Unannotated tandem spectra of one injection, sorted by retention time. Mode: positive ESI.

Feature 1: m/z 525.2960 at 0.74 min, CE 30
high [> 40 %]	111.0914; 525.2960
mid [10–40 %]	69.9581; 267.0615

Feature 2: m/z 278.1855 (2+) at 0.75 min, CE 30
high [> 40 %]	123.1166; 171.1251; 216.1223; 258.1703; 278.1855
mid [10–40 %]	80.4401; 81.0698; 85.5716; 105.1895; 114.8934; 159.0647; 196.1129; 202.1060; 208.3360; 397.3038

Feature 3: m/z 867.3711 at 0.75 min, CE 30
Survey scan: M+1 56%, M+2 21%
high [> 40 %]	453.1682; 454.1712; 455.1679
mid [10–40 %]	184.0740

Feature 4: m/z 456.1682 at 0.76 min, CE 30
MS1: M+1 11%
high [> 40 %]	456.1676
mid [10–40 %]	102.0912
low [≤ 10 %]	71.9247; 72.0810; 145.8799; 184.1687; 367.7623; 411.8163

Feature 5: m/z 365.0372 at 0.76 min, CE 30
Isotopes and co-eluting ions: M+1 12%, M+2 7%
high [> 40 %]	283.0341
low [≤ 10 %]	78.9561; 102.0909; 123.1171; 124.8289; 267.0602; 345.2345

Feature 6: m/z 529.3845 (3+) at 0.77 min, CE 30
high [> 40 %]	529.3845
low [≤ 10 %]	184.1693; 228.1951; 283.0337; 302.1952; 346.2241; 385.2704; 429.2968; 473.2599; 604.7531

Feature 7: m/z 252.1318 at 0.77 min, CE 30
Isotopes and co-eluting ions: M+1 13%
high [> 40 %]	252.1326
low [≤ 10 %]	208.8948; 235.8310

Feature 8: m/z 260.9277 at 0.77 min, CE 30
high [> 40 %]	88.0754; 114.0902; 137.1325; 154.1595; 242.2123
mid [10–40 %]	60.0805; 86.0963; 116.1072; 144.1020; 145.1144; 147.9114

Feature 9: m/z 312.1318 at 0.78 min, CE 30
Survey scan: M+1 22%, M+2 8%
high [> 40 %]	100.1119; 134.9710; 155.0323; 181.0464

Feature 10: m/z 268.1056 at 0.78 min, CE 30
high [> 40 %]	62.9816; 89.0600; 104.9916; 150.1724; 153.1264

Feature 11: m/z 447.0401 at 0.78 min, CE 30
high [> 40 %]	66.5937; 86.0966; 88.2456; 119.0850; 367.7725

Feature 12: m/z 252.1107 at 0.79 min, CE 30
high [> 40 %]	138.0424; 156.0295; 193.0909

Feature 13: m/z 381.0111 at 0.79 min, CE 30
high [> 40 %]	72.1025; 120.0444; 301.2467; 342.0818

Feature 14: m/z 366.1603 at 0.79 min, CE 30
high [> 40 %]	54.9729; 89.2240; 102.0913; 112.3097; 114.2704; 133.8135; 213.6513; 246.5813

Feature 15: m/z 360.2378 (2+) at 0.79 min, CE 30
high [> 40 %]	102.0911; 362.7590; 363.2609
mid [10–40 %]	123.1166; 202.1072; 212.1647; 312.7144; 313.2155; 541.3483; 585.3720
low [≤ 10 %]	84.0808; 140.1435; 171.1252; 193.1384; 212.6658; 220.1184; 234.1780; 284.1847; 292.6996; 341.2439; 362.2420; 542.3545

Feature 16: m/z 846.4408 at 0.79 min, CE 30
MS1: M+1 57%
high [> 40 %]	119.0853
mid [10–40 %]	135.0807; 184.0728; 415.2115
low [≤ 10 %]	281.1380

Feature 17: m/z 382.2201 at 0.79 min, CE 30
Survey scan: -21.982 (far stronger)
high [> 40 %]	228.1958; 382.2243
mid [10–40 %]	250.1787
low [≤ 10 %]	91.8828

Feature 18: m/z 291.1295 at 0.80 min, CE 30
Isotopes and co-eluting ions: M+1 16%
high [> 40 %]	291.1295
low [≤ 10 %]	99.0438; 148.0968; 159.0650

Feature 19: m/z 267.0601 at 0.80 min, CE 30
high [> 40 %]	60.0807; 62.9817; 267.0608
mid [10–40 %]	208.2078; 249.1492
low [≤ 10 %]	158.0678

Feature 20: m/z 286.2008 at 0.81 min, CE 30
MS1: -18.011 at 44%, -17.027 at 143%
high [> 40 %]	286.2025
mid [10–40 %]	60.0808; 69.0699; 72.0808; 100.1126; 128.0708; 134.0128; 137.1330; 250.2155

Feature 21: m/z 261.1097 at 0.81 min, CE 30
high [> 40 %]	88.0755; 130.0858; 144.1020; 154.1588; 155.1634
mid [10–40 %]	59.0491; 137.1336; 242.2120

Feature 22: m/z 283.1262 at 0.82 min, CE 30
high [> 40 %]	72.0804; 109.1012; 123.1169
mid [10–40 %]	130.1680; 187.0706; 223.1837

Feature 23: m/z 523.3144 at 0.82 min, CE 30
high [> 40 %]	184.1705; 485.3597
mid [10–40 %]	57.0226; 57.0380; 83.9779; 88.9998; 91.9848; 147.8246; 225.0492; 503.1975

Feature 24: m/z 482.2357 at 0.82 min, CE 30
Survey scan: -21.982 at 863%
high [> 40 %]	84.0805; 184.1696; 298.2020; 328.2135; 482.2332

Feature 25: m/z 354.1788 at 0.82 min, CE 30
high [> 40 %]	184.1699
mid [10–40 %]	148.8977; 254.1303

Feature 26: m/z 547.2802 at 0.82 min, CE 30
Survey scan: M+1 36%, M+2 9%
high [> 40 %]	133.0759
low [≤ 10 %]	119.0851; 134.0798

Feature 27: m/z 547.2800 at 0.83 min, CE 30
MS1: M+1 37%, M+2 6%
high [> 40 %]	133.0758
mid [10–40 %]	134.0795
low [≤ 10 %]	80.9084; 119.0855; 122.0936; 184.0735; 261.9605; 273.8568; 373.7589

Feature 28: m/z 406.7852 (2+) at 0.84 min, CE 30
high [> 40 %]	102.0912; 406.7855; 629.4019
mid [10–40 %]	123.1170; 264.1449; 336.7298; 356.7422; 630.4061
low [≤ 10 %]	172.4739; 215.1502; 256.1903; 539.0537; 544.7928; 750.4254

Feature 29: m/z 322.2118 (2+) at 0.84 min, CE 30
high [> 40 %]	102.0913; 193.1382; 215.1523; 272.1674; 322.2080
mid [10–40 %]	87.0002; 97.9723; 100.6930; 100.7037; 104.6780; 123.1171; 175.6362; 216.1217; 218.0625; 294.1849; 440.4272; 460.2534

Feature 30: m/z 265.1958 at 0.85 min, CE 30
high [> 40 %]	59.0602; 60.0809; 109.0649
mid [10–40 %]	109.1008; 118.0749; 245.0505

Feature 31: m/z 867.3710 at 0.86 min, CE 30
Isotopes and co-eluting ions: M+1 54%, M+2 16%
high [> 40 %]	453.1670
mid [10–40 %]	184.0728
low [≤ 10 %]	98.0214; 152.0526; 185.0784; 376.8106; 437.1958; 453.0833; 453.1068; 453.2485; 454.1717; 631.1740; 735.4552

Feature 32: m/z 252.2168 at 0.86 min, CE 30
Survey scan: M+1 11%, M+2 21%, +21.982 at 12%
high [> 40 %]	89.0597; 90.0633
mid [10–40 %]	101.0958; 133.0857; 135.1172; 207.1599; 234.1848; 234.2212

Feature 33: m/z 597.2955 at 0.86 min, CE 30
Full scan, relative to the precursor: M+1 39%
high [> 40 %]	183.0914
low [≤ 10 %]	184.0950; 216.1226; 298.2045

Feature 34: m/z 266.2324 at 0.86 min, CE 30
high [> 40 %]	60.0807
low [≤ 10 %]	222.1853; 248.1678; 248.2012

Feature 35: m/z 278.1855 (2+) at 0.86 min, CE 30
high [> 40 %]	171.1254; 216.1236; 258.1711; 278.1838
mid [10–40 %]	67.8982; 77.4100; 96.0896; 97.0643; 99.0566; 115.0750; 120.3050; 123.1168; 126.2834; 159.0656; 183.5778; 215.1281; 269.6516; 394.5356; 402.2335; 414.2949

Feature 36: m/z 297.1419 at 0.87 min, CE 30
high [> 40 %]	297.1389
mid [10–40 %]	89.0325; 90.8657; 109.1012; 123.0801; 133.0643; 280.8272

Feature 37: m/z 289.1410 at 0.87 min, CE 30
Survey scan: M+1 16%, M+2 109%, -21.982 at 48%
high [> 40 %]	195.1857; 213.1963; 271.2400; 289.1447
mid [10–40 %]	55.0438; 253.2287; 255.0722

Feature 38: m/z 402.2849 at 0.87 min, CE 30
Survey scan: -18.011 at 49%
high [> 40 %]	146.1177; 402.2850
mid [10–40 %]	88.1120; 123.1171; 277.7603

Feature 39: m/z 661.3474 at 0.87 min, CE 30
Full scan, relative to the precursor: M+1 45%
high [> 40 %]	247.1439
low [≤ 10 %]	116.9677; 163.0743; 184.0733

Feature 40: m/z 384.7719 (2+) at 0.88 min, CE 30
high [> 40 %]	102.0911; 384.7720; 585.3743
mid [10–40 %]	123.1166; 586.3774
low [≤ 10 %]	81.0697; 84.0805; 103.0946; 124.1200; 128.1066; 184.1696; 193.1385; 202.1072; 234.1772; 234.6786; 284.1855; 285.1886; 302.1953; 334.7257; 402.2129; 467.3480; 707.4874

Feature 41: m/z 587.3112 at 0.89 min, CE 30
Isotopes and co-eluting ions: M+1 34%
high [> 40 %]	173.1071
low [≤ 10 %]	172.1457; 174.1108; 288.7660

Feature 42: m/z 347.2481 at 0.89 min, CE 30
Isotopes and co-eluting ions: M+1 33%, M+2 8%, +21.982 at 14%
high [> 40 %]	347.2486
low [≤ 10 %]	187.9435; 201.2168

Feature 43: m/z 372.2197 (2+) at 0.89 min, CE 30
high [> 40 %]	88.1121; 102.0915; 123.1168; 159.0643; 193.1395; 199.1808; 216.1236; 265.1598
mid [10–40 %]	86.0962; 141.4272; 180.1120; 346.1487; 360.1651; 489.2808; 560.2714

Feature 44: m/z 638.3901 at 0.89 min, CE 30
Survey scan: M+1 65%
high [> 40 %]	119.0855; 184.0732; 442.2599
mid [10–40 %]	138.0497

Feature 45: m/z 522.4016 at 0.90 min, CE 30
high [> 40 %]	184.1703; 210.2218; 522.4036
mid [10–40 %]	60.8908; 87.9926; 370.9442

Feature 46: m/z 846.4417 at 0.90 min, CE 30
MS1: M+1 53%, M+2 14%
high [> 40 %]	119.0853; 184.0729
mid [10–40 %]	120.0890; 121.0939; 135.0808; 136.0833
low [≤ 10 %]	88.8768; 106.0191; 157.0819; 188.2210; 265.8735; 327.9601; 443.7305

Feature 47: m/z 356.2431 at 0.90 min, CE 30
high [> 40 %]	86.0967; 88.1116; 100.1126; 138.0335; 216.1228; 332.2905; 356.2466

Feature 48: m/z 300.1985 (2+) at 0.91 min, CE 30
high [> 40 %]	102.0911; 123.1166; 193.1383; 216.1227; 300.1983; 302.1964
mid [10–40 %]	159.0650; 193.6398; 202.1069; 416.2277
low [≤ 10 %]	81.0695; 115.0389; 124.1199; 176.0915; 206.1458; 217.1261; 234.1775; 303.1996; 345.2388; 417.2303; 424.3047; 441.3313

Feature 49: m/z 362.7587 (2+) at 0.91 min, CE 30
high [> 40 %]	102.0916; 362.7583
mid [10–40 %]	82.6994; 83.0490; 88.1116; 99.0442; 101.0598; 107.1099; 113.0598; 118.0652; 123.1169; 131.0714; 202.1073; 220.1180; 234.1773; 292.6982; 312.7138; 313.2169; 541.3505; 542.3575; 585.3765; 586.1938

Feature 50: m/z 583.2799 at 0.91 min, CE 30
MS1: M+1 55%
high [> 40 %]	169.0759
low [≤ 10 %]	68.8457; 102.2632; 457.7817

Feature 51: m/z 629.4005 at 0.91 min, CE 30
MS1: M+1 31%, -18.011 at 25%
high [> 40 %]	246.1346; 629.4066
mid [10–40 %]	152.0749; 184.0736; 184.1701; 214.1805; 328.2122; 481.2306; 545.4055

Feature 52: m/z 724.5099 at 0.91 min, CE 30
high [> 40 %]	184.0731; 724.5153
mid [10–40 %]	102.0912; 140.1444; 184.1702; 185.0745; 341.2442; 385.2693; 423.3233; 437.1924

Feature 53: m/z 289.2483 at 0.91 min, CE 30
high [> 40 %]	195.1869; 213.1971; 271.2365; 289.2521
mid [10–40 %]	169.0866; 179.8765

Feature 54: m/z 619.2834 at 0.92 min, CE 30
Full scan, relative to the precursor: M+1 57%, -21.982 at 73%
high [> 40 %]	205.0792
mid [10–40 %]	164.0400
low [≤ 10 %]	88.1116; 184.0741; 435.2390

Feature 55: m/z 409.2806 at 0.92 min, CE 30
high [> 40 %]	196.0723; 309.1896; 409.2809
mid [10–40 %]	113.0692; 184.1717; 252.1347; 269.1616; 327.1807; 353.2183

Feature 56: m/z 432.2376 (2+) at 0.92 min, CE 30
high [> 40 %]	102.0910; 119.0853; 120.0887; 202.1072; 334.7280; 434.7799
mid [10–40 %]	121.0922; 123.1166; 135.0802; 136.0837; 284.1867; 335.2285; 376.2572; 435.2830; 485.2856; 585.3772; 685.3914
low [≤ 10 %]	137.0858; 234.1784; 312.7146; 417.2154; 586.3816

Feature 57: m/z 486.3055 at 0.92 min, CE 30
high [> 40 %]	72.0806; 102.0914; 124.1122; 423.3208; 486.3045
mid [10–40 %]	134.0832; 159.0653; 184.1715; 262.0592; 266.9973; 330.7184

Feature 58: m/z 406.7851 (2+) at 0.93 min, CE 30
high [> 40 %]	102.0910; 406.7857
mid [10–40 %]	123.1170; 146.1179; 356.7413; 585.3761; 629.4050
low [≤ 10 %]	88.1127; 348.2977; 357.2443

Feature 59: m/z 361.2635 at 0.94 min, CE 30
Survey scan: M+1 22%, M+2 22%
high [> 40 %]	361.2656
low [≤ 10 %]	144.6792; 279.2757

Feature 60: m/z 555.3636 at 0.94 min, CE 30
high [> 40 %]	184.0732; 225.1128; 298.2012; 555.3676
mid [10–40 %]	75.0283; 104.1070; 189.9189; 271.9726; 371.9421; 373.0809

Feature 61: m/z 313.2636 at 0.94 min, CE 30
high [> 40 %]	277.1434; 313.2628
mid [10–40 %]	55.9536; 308.9931
low [≤ 10 %]	145.0877; 149.0586

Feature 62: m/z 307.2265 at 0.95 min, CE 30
high [> 40 %]	109.1010; 110.0400; 113.0592; 137.0963; 150.0239; 151.1124; 224.7600; 307.2283

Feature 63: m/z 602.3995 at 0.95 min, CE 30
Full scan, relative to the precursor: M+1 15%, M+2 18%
high [> 40 %]	102.0912; 602.3981
mid [10–40 %]	103.0948; 185.1724; 216.1231; 217.1268; 218.1281; 299.2052; 300.2042
low [≤ 10 %]	66.9334; 136.0184; 184.1699; 189.0476; 301.2123; 558.4785

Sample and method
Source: Caenorhabditis elegans
Acquired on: Thermo Orbitrap ID-X Tribrid
Medium: NGM plates with OP50, 51 mM NaCl
Genotype: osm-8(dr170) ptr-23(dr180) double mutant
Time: day 1 adult
Method: positive mode lipidomics, C18
Material: whole worms (day 1 adults)
Sample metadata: sample source: C.Elegans tissue
Project: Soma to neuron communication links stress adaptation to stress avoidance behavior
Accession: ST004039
